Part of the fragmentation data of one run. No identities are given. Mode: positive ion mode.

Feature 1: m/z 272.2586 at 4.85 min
ProductMz,abundance
254.2440,1000
272.2547,533
99.0820,257
231.0035,204
251.0871,184
255.1744,184
231.0879,174
128.9846,168
109.1003,145
255.2500,145

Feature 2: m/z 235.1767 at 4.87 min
ProductMz,abundance
235.1803,1000
194.9846,162
125.0317,93
177.0167,93
207.1490,49

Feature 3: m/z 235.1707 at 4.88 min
ProductMz,abundance
86.0951,1000
229.9943,954
173.9586,757
213.9259,742
218.1061,712
197.0857,651
91.0182,303
149.9973,273

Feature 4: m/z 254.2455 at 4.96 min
ProductMz,abundance
123.1139,1000
137.1309,816
197.1448,796
229.8652,612
237.1477,347

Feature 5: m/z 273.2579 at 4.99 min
ProductMz,abundance
254.2482,1000
236.2330,219
255.2618,129
224.2422,127
239.2452,120
240.1443,109
255.0988,106
183.1779,104

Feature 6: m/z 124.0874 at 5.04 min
ProductMz,abundance
124.0882,1000
124.0380,523
123.0977,195

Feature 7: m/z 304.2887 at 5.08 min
ProductMz,abundance
259.1481,1000
123.1188,984
286.2823,984
149.0985,923
302.1132,815
256.2686,800
138.9688,784
220.1479,754
298.8135,508
268.2604,446

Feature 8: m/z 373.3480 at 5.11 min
ProductMz,abundance
268.2631,1000
269.2726,359
105.0739,354
345.0622,255
144.0697,250
229.9141,198
344.8788,189
357.1901,146
371.2056,142
287.1322,132

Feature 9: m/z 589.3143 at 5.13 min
ProductMz,abundance
227.1243,1000
415.2323,689
571.3128,655
383.2251,510
401.2232,499
553.2983,496
572.3112,447
384.2182,385
213.1149,382
402.2178,331

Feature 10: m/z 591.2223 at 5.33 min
ProductMz,abundance
137.0556,1000
203.1058,700
247.0499,623
205.0463,569
229.0554,408
189.0925,392
175.0629,381
204.1018,381
119.0442,289
144.0435,289

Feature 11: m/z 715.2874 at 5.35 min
ProductMz,abundance
177.0544,1000
327.1605,177
247.0617,128
137.0597,90
178.0560,76
203.1055,70
295.1294,46
328.1683,42
189.0917,41
521.2175,40

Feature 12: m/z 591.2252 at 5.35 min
ProductMz,abundance
137.0574,1000
247.0568,763
203.1059,682
189.0941,410
206.0512,286
105.0724,261
346.2026,237
375.2474,237
369.1422,212
176.0837,198

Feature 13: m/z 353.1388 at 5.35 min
ProductMz,abundance
353.1340,1000
230.1398,163
270.2046,147
332.3049,124
335.2806,118
313.2868,111
182.1240,108
263.2233,103
278.0885,100
351.2127,95

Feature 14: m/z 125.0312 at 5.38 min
ProductMz,abundance
112.0396,1000
102.9685,831

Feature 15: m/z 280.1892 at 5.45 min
ProductMz,abundance
280.1901,1000
223.1016,101

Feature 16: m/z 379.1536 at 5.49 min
ProductMz,abundance
379.1535,1000
258.1998,170
113.0579,133
225.1527,126
234.1007,126
176.0809,122
314.1778,122
314.1576,115
288.1957,113
122.1007,105

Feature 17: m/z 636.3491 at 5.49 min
ProductMz,abundance
379.1525,1000
380.1584,258
381.1585,60
380.2684,49
227.1275,35
187.1248,32
241.1453,31
354.1628,30
315.1608,29
379.2248,28

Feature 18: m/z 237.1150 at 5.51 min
ProductMz,abundance
119.0503,1000
136.0369,192
165.0746,150
120.0482,134

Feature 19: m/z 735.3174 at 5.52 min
ProductMz,abundance
379.1479,1000
380.1452,228
245.0769,96
411.2223,89
442.1994,87
732.4103,84
413.1618,79
733.4680,75
379.2383,74
578.3415,66

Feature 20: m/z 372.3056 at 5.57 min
ProductMz,abundance
372.3084,1000
268.2623,356
255.2294,133
211.2072,78
125.0314,63
249.1383,58
105.0699,56
335.2495,56
335.2204,53
235.1989,51

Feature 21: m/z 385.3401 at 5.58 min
ProductMz,abundance
282.2781,1000
335.6716,153
152.9835,135
198.1657,129
301.9695,124
199.0647,122
339.9340,122
284.7972,104
283.2823,96
103.0509,91

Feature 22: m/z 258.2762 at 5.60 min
ProductMz,abundance
258.2800,1000
256.3018,157
241.2702,92
241.1495,89
239.1273,66
183.1004,44
240.1326,41
105.0638,22
212.0975,20
219.1106,20

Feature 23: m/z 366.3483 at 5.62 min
ProductMz,abundance
366.3484,1000
281.2916,125
97.0654,121
275.8187,121
251.9227,117
348.9210,106
309.1016,98
253.1835,96
265.1368,94
326.7697,86

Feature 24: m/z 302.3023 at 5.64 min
ProductMz,abundance
302.3013,1000
284.2933,219
285.2971,165
254.2795,153
97.1042,129
213.9761,86
266.2951,83
81.0677,79
300.2874,57
283.0721,54

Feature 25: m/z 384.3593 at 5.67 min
ProductMz,abundance
282.2777,1000
384.3617,938
283.2776,220
287.9636,193
244.0261,164
247.1046,157
245.0697,138
319.2464,138
208.0216,131
367.3217,128

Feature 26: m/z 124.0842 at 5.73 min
ProductMz,abundance
124.0870,1000
118.0320,115
107.0829,99

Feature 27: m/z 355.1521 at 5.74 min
ProductMz,abundance
355.1529,1000
331.3081,353
125.1339,185
331.1943,158
149.0923,156
99.0448,131
313.2900,121
173.0601,119
332.2980,117
111.0634,113

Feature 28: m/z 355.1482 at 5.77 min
ProductMz,abundance
355.1525,1000
331.3103,155
331.1956,139
332.2858,139
332.3122,139
97.0448,131
252.1337,128
261.2059,123
193.1171,115
293.0882,115

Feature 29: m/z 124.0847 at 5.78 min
ProductMz,abundance
124.0860,1000
124.0367,442
123.0859,180
124.1312,124

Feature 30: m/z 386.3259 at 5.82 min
ProductMz,abundance
85.0277,1000
255.2276,347
367.3502,319
243.1332,257
296.2905,257
247.0955,236
368.2330,229
293.1045,222
301.1270,215
327.2540,208

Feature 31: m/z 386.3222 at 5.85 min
ProductMz,abundance
386.3194,1000
296.2930,820
321.1968,539
242.1328,444
255.1639,436
384.3522,419
219.1511,402
367.2502,367
180.1132,333
370.2688,333

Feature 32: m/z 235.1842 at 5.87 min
ProductMz,abundance
230.9892,1000
86.0985,915
219.0695,535
217.0800,380
210.9480,169

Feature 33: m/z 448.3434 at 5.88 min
ProductMz,abundance
448.3468,1000
347.1888,181
127.1117,178
304.0135,145
164.1105,143
303.1552,137
427.1310,129
121.0626,122
327.1622,120
238.1139,112

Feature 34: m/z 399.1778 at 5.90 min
ProductMz,abundance
296.2951,1000
297.2996,167
399.1813,65

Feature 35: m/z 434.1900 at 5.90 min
ProductMz,abundance
411.1734,1000
331.2175,809
429.1827,780
393.1683,447
287.1832,411
261.1729,283
412.1811,253
237.1764,224
237.2198,197
229.1135,194

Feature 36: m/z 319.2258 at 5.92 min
ProductMz,abundance
319.2235,1000
301.2191,149
191.1773,86
233.1405,63
161.1251,48
170.0960,45

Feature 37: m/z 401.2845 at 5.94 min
ProductMz,abundance
296.2963,1000
401.2864,638
297.2966,400
399.3590,189
399.1865,110
224.0228,81
341.2072,54
272.2598,52
239.2400,43
319.2277,42

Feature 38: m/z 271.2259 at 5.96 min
ProductMz,abundance
271.2227,1000
253.0904,292
173.0986,230

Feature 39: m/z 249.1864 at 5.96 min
ProductMz,abundance
95.0452,1000

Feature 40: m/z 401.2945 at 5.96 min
ProductMz,abundance
296.2951,1000
401.2921,472
297.2994,446
399.3578,130
283.2623,114
115.9610,99
298.3288,99
330.0913,80
255.1571,79
319.0771,74

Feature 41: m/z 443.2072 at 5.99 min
ProductMz,abundance
443.2062,1000
278.0253,84
379.2342,60
426.3184,54
424.2105,50
269.1442,46
323.2454,45
315.1184,44
409.3530,37
140.0754,36

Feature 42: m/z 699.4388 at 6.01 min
ProductMz,abundance
699.4352,1000
443.1950,160
357.2373,154
697.4131,146
697.4767,136
381.1847,118
123.1328,103
377.1435,96
455.1932,89
247.1455,86

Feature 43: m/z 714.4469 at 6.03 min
ProductMz,abundance
161.0940,1000
711.4067,628
714.4554,543
697.4217,506
443.1998,404
712.4064,384
269.1121,347
105.0362,265
352.1537,265
417.2597,257

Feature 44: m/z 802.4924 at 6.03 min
ProductMz,abundance
161.0945,1000
175.1304,468
196.1377,303
309.2658,303
762.3276,289
443.2006,284
117.0910,275
789.3608,271
193.0312,261
660.3408,257

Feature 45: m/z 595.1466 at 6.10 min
ProductMz,abundance
577.1349,1000
578.1480,214
385.0958,151
193.0460,60
593.3239,58
149.0248,56
593.4061,56
341.0664,49
579.1575,49
321.2465,48

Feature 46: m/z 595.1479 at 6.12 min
ProductMz,abundance
577.1320,1000
578.1376,303
193.0487,230
385.0855,214
579.1346,150
321.2367,135
269.0817,106
593.4098,106
243.0519,87
295.1328,86

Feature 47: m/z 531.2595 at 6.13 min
ProductMz,abundance
531.2574,1000
411.3115,101
451.3582,91
245.1364,57
283.1750,53
451.3094,48
177.1160,42
211.1477,41
257.2390,41
175.0982,40

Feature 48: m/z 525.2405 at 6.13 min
ProductMz,abundance
525.2434,1000
445.2855,590
287.1931,306
446.2715,186
264.8721,147
355.1554,145
189.0415,126
233.0690,122
171.1045,111
179.0811,98

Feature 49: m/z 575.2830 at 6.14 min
ProductMz,abundance
575.2849,1000
455.3382,61
193.0519,17
456.3437,13
385.0862,13
283.1160,13
471.3311,12
400.1708,12
573.2837,12
525.2693,11

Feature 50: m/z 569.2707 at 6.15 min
ProductMz,abundance
569.2690,1000
489.3112,399
331.2161,194
233.0704,145
567.3061,144
277.0986,108
189.0431,106
223.1506,101
287.1869,95
197.0863,89

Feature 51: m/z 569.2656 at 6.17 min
ProductMz,abundance
569.2642,1000
489.3180,671
567.3240,225
402.2588,132
393.2203,122
251.0826,116
490.3165,107
257.9693,102
373.2041,99
394.2282,93

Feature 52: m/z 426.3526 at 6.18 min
ProductMz,abundance
426.3582,1000
322.3132,617
323.3134,237
309.2762,203
331.2738,125
181.0909,121
321.2458,110
202.0305,98
115.0781,92
409.2934,92

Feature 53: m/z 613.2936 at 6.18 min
ProductMz,abundance
613.2922,1000
277.0957,163
474.3344,131
473.3443,111
534.3683,109
199.1088,107
533.3387,107
161.0917,104
332.2177,101
334.1825,101

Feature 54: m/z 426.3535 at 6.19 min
ProductMz,abundance
426.3561,1000
322.3134,327
323.3135,258
367.2796,158
277.2524,89
123.1181,88
111.0442,73
297.2131,73
200.0748,70
183.1033,69

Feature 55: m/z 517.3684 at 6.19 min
ProductMz,abundance
517.3652,1000
233.0903,181
143.1072,168
227.1252,135
355.1359,122
164.1067,110
209.1235,107
247.1289,105
329.2235,99
305.0020,94

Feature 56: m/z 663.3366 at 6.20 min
ProductMz,abundance
663.3337,1000
543.3890,142
544.3899,32
239.0853,23
120.0953,20
310.1351,18
545.3242,17
467.1721,16
309.1230,15
296.1459,14

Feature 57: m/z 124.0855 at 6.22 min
ProductMz,abundance
124.0874,1000
124.0372,342
123.0934,141

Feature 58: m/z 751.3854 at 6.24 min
ProductMz,abundance
751.3927,1000
631.4415,111
650.4549,60
632.4460,32
159.1161,27
157.1230,25
310.1397,25
649.4684,25
191.1077,24
532.2346,24

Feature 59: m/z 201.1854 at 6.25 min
ProductMz,abundance
201.1814,1000
95.0839,180
144.0899,165
161.0413,96
117.0859,84

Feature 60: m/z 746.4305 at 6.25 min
ProductMz,abundance
649.4486,1000
650.4562,356
651.4627,127
233.0666,34
644.4856,33
645.5104,31
631.4344,28
652.4987,27
122.0662,24
189.0700,23

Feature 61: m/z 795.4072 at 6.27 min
ProductMz,abundance
795.4154,1000
695.4821,170
675.4644,163
694.4785,150
693.4691,78
175.0943,60
716.5126,59
793.4651,58
499.3452,50
676.4702,48

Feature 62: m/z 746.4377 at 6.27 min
ProductMz,abundance
649.4479,1000
650.4560,427
651.4585,126
729.4056,50
691.3796,47
425.1333,45
233.0744,41
95.0875,40
245.1335,40
387.1056,37

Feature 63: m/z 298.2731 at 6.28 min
ProductMz,abundance
298.2692,1000
279.2252,201
257.2423,198
271.1192,190
97.0961,177
107.0898,174
91.0560,160
255.2219,144
281.2389,139
193.1562,131

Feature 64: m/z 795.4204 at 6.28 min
ProductMz,abundance
795.4101,1000
675.4653,142
694.4919,114
473.3833,89
487.2157,86
165.0856,81
463.2209,81
451.3092,77
715.5193,77
118.0920,76

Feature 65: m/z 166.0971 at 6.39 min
ProductMz,abundance
166.0938,1000
119.0859,114
124.0881,89

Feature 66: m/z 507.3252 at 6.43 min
ProductMz,abundance
233.1156,1000
193.0801,836
300.2383,773
380.1774,747
216.9627,683
308.2672,683
489.3082,645
243.0563,621
391.3771,621
278.2203,607

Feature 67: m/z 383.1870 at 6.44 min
ProductMz,abundance
324.3202,1000
163.0579,714
297.2727,703
342.2289,659
247.1085,615
301.1492,527
263.1788,506
209.0428,494
309.1832,484
301.1171,451

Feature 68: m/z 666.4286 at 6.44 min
ProductMz,abundance
184.0718,1000
666.4252,505
270.1549,70
185.0772,68
514.2119,58
663.4088,56
368.1711,49
663.4493,48
650.3723,47
186.0731,42

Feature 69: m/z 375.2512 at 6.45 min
ProductMz,abundance
375.2491,1000
281.2357,294
361.1950,236
276.2950,229
245.0679,222
373.3401,196
165.1208,178
295.1840,175
253.0507,153
359.2385,138

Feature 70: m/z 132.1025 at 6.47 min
ProductMz,abundance
132.0998,1000
113.9620,125
86.0934,103
87.9725,56

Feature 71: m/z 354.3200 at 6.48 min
ProductMz,abundance
354.3212,1000
331.3025,996
349.3194,200
95.0809,198
332.3017,183
313.2911,167
97.0463,150
99.0607,148
95.0169,137
190.1207,134

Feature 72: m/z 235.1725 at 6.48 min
ProductMz,abundance
210.9587,1000
162.1327,938
144.0809,723
122.0560,692
212.9642,554
176.0704,431

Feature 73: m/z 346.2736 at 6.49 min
ProductMz,abundance
346.2689,1000
267.0243,106
233.1312,100
309.2762,81
319.0507,73
249.2216,63
206.2029,59
293.8871,51
327.2627,41

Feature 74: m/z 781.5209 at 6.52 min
ProductMz,abundance
781.5317,1000
169.0401,215
777.4133,137
181.0831,135
184.0757,135
731.4628,124
778.4601,112
226.1690,110
379.2490,110
263.0934,108

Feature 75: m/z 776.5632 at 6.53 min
ProductMz,abundance
776.5630,1000
219.1215,245
223.1681,211
636.2904,211
115.0836,207
184.0813,207
471.2603,199
127.1451,195
177.1145,195
289.1869,184

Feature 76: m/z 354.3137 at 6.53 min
ProductMz,abundance
331.3079,1000
97.9957,519
349.3162,500
113.0820,462
336.2989,437
251.9684,417
231.2102,411
271.1360,348
217.1542,342
331.2017,335

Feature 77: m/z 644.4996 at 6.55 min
ProductMz,abundance
627.4685,1000
177.1124,802
133.0850,610
89.0594,546
459.2865,482
171.0282,401
239.1571,389
404.1707,389
301.2728,378
261.1268,354

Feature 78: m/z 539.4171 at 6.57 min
ProductMz,abundance
539.4200,1000
133.0824,313
89.0612,293
523.3328,289
399.1879,279
397.2210,259
408.3654,244
233.9683,239
283.1794,234
505.3124,224

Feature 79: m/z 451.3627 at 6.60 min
ProductMz,abundance
451.3577,1000
283.1783,899
89.0592,373
133.0825,347
431.3165,299
257.2349,263
375.2780,224
135.1001,201
208.1718,172
302.2466,162

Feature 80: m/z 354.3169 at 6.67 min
ProductMz,abundance
331.2991,1000
354.3146,681
313.2908,376
332.3067,362
113.0248,195
349.3119,149
97.1011,146
333.3038,138
235.2404,122
339.3250,116

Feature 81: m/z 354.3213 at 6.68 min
ProductMz,abundance
331.2963,1000
332.2995,256
313.2823,246
331.2578,164
333.3162,124
77.0039,111
253.2882,106
333.3449,103
349.3025,94
193.0552,86

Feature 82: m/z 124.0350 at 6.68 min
ProductMz,abundance
124.0853,1000
124.0343,308
123.0448,49

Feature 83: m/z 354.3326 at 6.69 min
ProductMz,abundance
331.2983,1000
332.3141,161
99.0606,147
230.1367,122
113.0812,116
98.9773,110
147.0808,110
97.0514,100
288.9272,96
313.2816,78

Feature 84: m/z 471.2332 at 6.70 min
ProductMz,abundance
471.2337,1000
328.1675,214
469.2931,177
145.1073,175
207.1732,164
189.1094,141
191.1469,141
111.0414,125
468.8561,109
469.2140,109

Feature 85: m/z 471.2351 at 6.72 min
ProductMz,abundance
471.2371,1000
469.3510,159
208.0543,96
144.9335,79
320.2249,77
452.3295,76
455.7793,71
419.2991,68
95.0882,66
189.1630,65

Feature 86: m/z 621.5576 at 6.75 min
ProductMz,abundance
322.2690,1000
540.0073,228
323.2746,207
331.9556,158
558.0255,130
475.9937,109
477.9908,95
232.9226,92
413.9762,85
287.9497,77

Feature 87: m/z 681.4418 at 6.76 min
ProductMz,abundance
423.3243,1000
679.4259,954
274.1534,923
229.1579,892
209.0446,815
133.0930,800
503.3189,800
237.1651,754
101.0580,723
379.2088,723

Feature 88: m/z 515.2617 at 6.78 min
ProductMz,abundance
515.2619,1000
496.3351,83
513.3352,79
157.1023,77
454.3378,69
398.2827,67
139.0794,64
101.0768,61
495.3329,57
280.2481,56

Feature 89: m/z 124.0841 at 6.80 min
ProductMz,abundance
124.0874,1000
113.9640,32

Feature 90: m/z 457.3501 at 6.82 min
ProductMz,abundance
457.3447,1000
314.6868,214
270.2429,161
265.2358,148
124.1052,141
350.0592,114
328.1073,105
255.0352,102
183.0963,98
441.3075,77

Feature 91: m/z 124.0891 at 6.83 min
ProductMz,abundance
124.0871,1000
124.0339,114
124.1482,23
124.1195,10

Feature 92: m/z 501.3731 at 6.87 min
ProductMz,abundance
501.3687,1000
97.0659,274
197.0795,219
179.1416,206
146.0542,182
498.3615,172
293.2050,163
211.1332,160
161.0137,135
180.1074,135

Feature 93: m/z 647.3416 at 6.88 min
ProductMz,abundance
647.3414,1000
527.3875,65
249.1188,35
527.4220,32
439.3572,30
543.3909,28
300.2040,24
421.2775,21
567.3858,21
442.2916,20

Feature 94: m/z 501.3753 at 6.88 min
ProductMz,abundance
501.3775,1000
484.3964,152
172.1241,142
148.0475,134
248.9309,117
399.1818,113
243.9514,107
499.2695,87
383.3162,85
499.3784,57

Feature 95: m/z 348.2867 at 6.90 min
ProductMz,abundance
348.2845,1000
278.8852,57
334.1149,52
333.2798,46

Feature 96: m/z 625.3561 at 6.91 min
ProductMz,abundance
545.3992,1000
622.0266,464
546.4045,459
623.0345,246
204.9749,77
228.9184,46
478.0095,41
413.9870,37
540.0075,36
558.0230,36

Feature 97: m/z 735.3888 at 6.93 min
ProductMz,abundance
735.3900,1000
615.4387,87
616.4487,44
635.4749,27
733.4645,26
251.1774,22
188.1104,22
164.1191,18
634.4569,18
733.4230,18

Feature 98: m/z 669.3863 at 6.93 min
ProductMz,abundance
589.4263,1000
590.4256,319
348.2875,119
387.2317,59
591.4312,55
273.2215,54
341.1632,52
395.1963,46
653.3962,45
249.2320,44

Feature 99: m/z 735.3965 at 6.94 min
ProductMz,abundance
735.3937,1000
615.4437,115
634.4577,58
616.4446,54
655.4973,31
635.4597,21
647.3322,15
401.2353,14
633.4529,14
333.2048,12

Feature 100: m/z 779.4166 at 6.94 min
ProductMz,abundance
779.4201,1000
659.4716,141
679.5051,100
679.4691,92
270.2132,57
680.4874,52
677.4890,48
678.4753,48
457.1644,43
660.4706,42

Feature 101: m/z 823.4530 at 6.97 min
ProductMz,abundance
823.4438,1000
722.5015,112
721.5214,106
288.0432,73
723.5140,59
703.5119,56
371.2201,55
177.1533,55
723.5538,55
743.5518,54

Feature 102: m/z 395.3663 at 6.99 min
ProductMz,abundance
395.3628,1000
377.3263,326
107.0718,295
189.1592,149
199.1479,136
279.2429,120
134.0294,108
367.2531,105
393.3036,105
295.1948,100

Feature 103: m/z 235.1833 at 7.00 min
ProductMz,abundance
235.1803,1000
86.0943,244
194.1055,105
194.9435,100
87.0975,86
161.1308,67

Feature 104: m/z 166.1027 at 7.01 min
ProductMz,abundance
124.0843,1000
131.0490,756

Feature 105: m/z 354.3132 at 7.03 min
ProductMz,abundance
331.3000,1000
354.3169,598
313.2903,203
113.0721,136
89.0375,124
148.0827,105
179.0564,93
349.3312,87
112.1249,83
191.0654,81

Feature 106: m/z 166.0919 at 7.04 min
ProductMz,abundance
125.0769,1000
120.0788,691
147.1109,632
124.0814,265

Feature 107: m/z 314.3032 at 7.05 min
ProductMz,abundance
314.3011,1000
225.1331,321
117.0704,275
273.1747,264
179.1477,260
193.1186,253
95.0823,234
109.0992,223
151.1451,189
217.1580,174

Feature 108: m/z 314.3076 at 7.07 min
ProductMz,abundance
314.3080,1000
300.0467,154
312.2644,151
255.2112,140
297.2756,123
203.1843,120
299.0573,95
254.1396,92
296.2884,81
256.1036,34

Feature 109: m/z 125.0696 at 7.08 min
ProductMz,abundance
116.9775,1000

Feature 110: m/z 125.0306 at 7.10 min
ProductMz,abundance
124.0859,1000
125.0817,263
125.0357,79
124.0331,46
124.1082,42

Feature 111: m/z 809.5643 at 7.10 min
ProductMz,abundance
809.5531,1000
184.0707,127
111.0521,95
652.3648,91
494.3661,89
269.0831,86
285.1458,85
187.1467,75
177.1084,69
233.1370,69

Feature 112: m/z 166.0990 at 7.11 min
ProductMz,abundance
166.0958,1000
124.0845,296
151.0132,112

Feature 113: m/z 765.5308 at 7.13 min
ProductMz,abundance
765.5239,1000
455.2324,134
313.2769,100
353.1771,100
679.2477,91
450.2269,87
165.0886,86
193.1524,86
223.0914,84
763.4839,74

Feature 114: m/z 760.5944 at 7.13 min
ProductMz,abundance
184.0685,1000
89.0601,789
758.5082,441
131.0698,398
185.0761,379
715.4431,360
227.1278,342
464.2358,329
408.2139,304
557.3072,298

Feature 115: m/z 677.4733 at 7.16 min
ProductMz,abundance
677.4769,1000
675.4189,49
354.2575,45
675.4521,44
117.0814,42
289.1658,41
335.1665,38
506.3803,38
206.1024,37
415.2920,36

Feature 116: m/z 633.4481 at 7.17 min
ProductMz,abundance
633.4548,1000
353.2104,42
631.3996,40
327.1026,37
123.1124,35
219.1344,35
153.0827,34
373.1697,33
613.3528,30
218.1048,30

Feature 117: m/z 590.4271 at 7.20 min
ProductMz,abundance
411.3727,1000
412.3652,208
254.1478,205
588.3960,177
412.3896,170
383.3035,166
453.3751,159
441.3383,154
329.1718,150
200.1466,139

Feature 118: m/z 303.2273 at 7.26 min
ProductMz,abundance
303.2260,1000
102.0889,224
285.2140,201
149.0236,152
114.0626,125

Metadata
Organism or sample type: Homo sapiens
Mass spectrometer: maXis
Preparation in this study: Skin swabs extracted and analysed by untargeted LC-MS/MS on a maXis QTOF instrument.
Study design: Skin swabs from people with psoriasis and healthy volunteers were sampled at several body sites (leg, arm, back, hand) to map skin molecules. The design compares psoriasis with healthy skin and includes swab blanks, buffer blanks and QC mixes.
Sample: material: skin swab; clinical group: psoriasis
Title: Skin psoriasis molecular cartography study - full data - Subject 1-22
